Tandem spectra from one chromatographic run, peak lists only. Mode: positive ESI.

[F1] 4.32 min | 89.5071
- [61.0291, 14]
- [70.0658, 7]
- [72.0450, 7]
- [72.0813, 100]

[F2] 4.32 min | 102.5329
- [56.9655, 100]
- [70.0131, 10]
- [79.0183, 44]
- [88.0234, 20]

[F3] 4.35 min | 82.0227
- [56.9655, 100]
- [70.9525, 4]
- [70.9558, 2]
- [79.0185, 7]

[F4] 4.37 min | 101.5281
- [56.9655, 100]
- [59.0610, 1]
- [61.0078, 2]
- [70.0131, 20]
- [79.0183, 54]
- [88.0235, 15]

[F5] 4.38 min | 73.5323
- [56.0502, 100]
- [57.0342, 35]
- [57.0705, 9]
- [58.1405, 4]

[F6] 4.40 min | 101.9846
- [56.9655, 100]
- [61.0080, 2]
- [70.0131, 12]
- [79.0184, 48]
- [88.0235, 24]

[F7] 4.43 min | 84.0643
- [56.0502, 100]
- [67.0548, 3]

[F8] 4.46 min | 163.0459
- [76.9284, 3]
- [80.9455, 13]
- [84.9600, 7]
- [98.9558, 4]
- [105.0338, 18]
- [116.9663, 21]
- [117.0698, 2]
- [122.0192, 7]
- [138.0341, 7]
- [139.9821, 41]
- [140.0297, 100]
- [145.0649, 1]
- [163.0457, 61]

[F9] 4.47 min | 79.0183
- [51.6596, 5]
- [61.0113, 27]
- [63.9984, 64]
- [64.4934, 5]
- [72.0734, 9]
- [79.0218, 100]

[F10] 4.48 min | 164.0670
- [82.0142, 18]
- [100.0246, 100]
- [105.0336, 2]
- [106.0369, 2]
- [117.9661, 2]
- [118.0350, 24]
- [120.1017, 2]
- [123.0403, 18]
- [139.9816, 2]
- [140.0296, 6]
- [140.9824, 6]
- [141.0247, 34]
- [141.0500, 3]
- [164.0702, 6]

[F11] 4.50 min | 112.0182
- [56.9655, 44]
- [61.0404, 21]
- [68.0080, 41]
- [77.0133, 100]
- [84.0813, 7]
- [86.0184, 25]
- [89.0024, 67]
- [95.0245, 5]
- [98.0076, 31]

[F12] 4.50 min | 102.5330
- [56.9655, 100]
- [58.9615, 1]
- [70.0131, 11]
- [79.0183, 41]
- [88.0235, 20]

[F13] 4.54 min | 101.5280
- [56.9655, 100]
- [59.0610, 1]
- [61.0078, 2]
- [70.0131, 19]
- [79.0183, 55]
- [88.0235, 15]
- [97.9916, 1]

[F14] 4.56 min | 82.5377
- [55.0549, 98]
- [56.9655, 100]
- [58.9618, 67]

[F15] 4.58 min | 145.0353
- [60.9872, 6]
- [62.9297, 2]
- [78.9976, 7]
- [84.9600, 2]
- [97.0079, 10]
- [99.0035, 1]
- [104.0089, 4]
- [120.0238, 1]
- [121.9664, 4]
- [122.0193, 100]
- [140.0293, 2]
- [145.0352, 12]

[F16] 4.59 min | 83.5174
- [56.0502, 100]
- [58.0581, 10]
- [67.8829, 11]

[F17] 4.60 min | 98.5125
- [56.9655, 100]
- [70.0657, 3]
- [74.9759, 1]

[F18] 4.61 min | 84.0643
- [56.0502, 100]
- [57.0704, 3]
- [67.0548, 3]

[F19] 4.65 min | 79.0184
- [61.0112, 26]
- [63.9984, 54]
- [72.0735, 7]
- [79.0217, 100]

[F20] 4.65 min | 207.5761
- [54.0346, 6]
- [56.9655, 9]
- [68.0501, 4]
- [84.9601, 100]
- [102.9705, 15]
- [125.9862, 16]
- [143.9967, 22]
- [163.9624, 7]
- [167.0127, 5]
- [174.0072, 6]
- [174.9847, 11]
- [184.9691, 19]
- [192.0177, 4]
- [202.0386, 4]

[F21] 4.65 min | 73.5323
- [53.8874, 5]
- [56.0502, 100]
- [57.0343, 55]
- [57.0707, 11]

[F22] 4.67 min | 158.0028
- [56.9655, 4]
- [78.9976, 23]
- [86.0969, 3]
- [97.0079, 70]
- [102.0916, 3]
- [106.9921, 59]
- [112.0757, 4]
- [112.1121, 5]
- [115.0467, 3]
- [120.0237, 7]
- [125.0025, 100]
- [130.0079, 12]
- [148.0183, 13]
- [158.0027, 4]

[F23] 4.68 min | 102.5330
- [56.9655, 100]
- [61.0078, 2]
- [70.0131, 9]
- [73.9265, 1]
- [79.0184, 42]
- [88.0235, 17]

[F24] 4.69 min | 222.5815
- [54.0346, 10]
- [56.9655, 26]
- [103.0069, 16]
- [121.0173, 6]
- [158.9696, 7]
- [163.0175, 6]
- [170.0122, 6]
- [176.9804, 100]
- [181.9859, 8]
- [184.0280, 9]
- [188.0229, 17]
- [194.9913, 14]
- [199.9964, 74]
- [202.0387, 19]

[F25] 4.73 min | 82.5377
- [55.0549, 99]
- [71.0561, 100]
- [71.0597, 28]
- [77.0611, 29]

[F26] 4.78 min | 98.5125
- [56.9655, 100]
- [70.0658, 3]

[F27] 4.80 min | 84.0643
- [56.0502, 100]
- [67.0550, 3]

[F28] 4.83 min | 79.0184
- [61.0113, 17]
- [61.0405, 5]
- [61.4435, 4]
- [63.9983, 56]
- [79.0217, 100]

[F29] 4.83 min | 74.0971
- [56.0502, 16]
- [57.0342, 6]
- [57.0705, 3]
- [74.0970, 100]

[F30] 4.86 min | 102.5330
- [56.9655, 100]
- [57.9964, 1]
- [70.0133, 8]
- [79.0183, 43]
- [88.0234, 20]

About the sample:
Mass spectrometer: Q Exactive Plus
Setting: city
Material: backyard soil
Method: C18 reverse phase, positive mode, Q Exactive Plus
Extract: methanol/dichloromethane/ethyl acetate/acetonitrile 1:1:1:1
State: NJ
Title: Universtiy of Oklahoma USA soils 2019
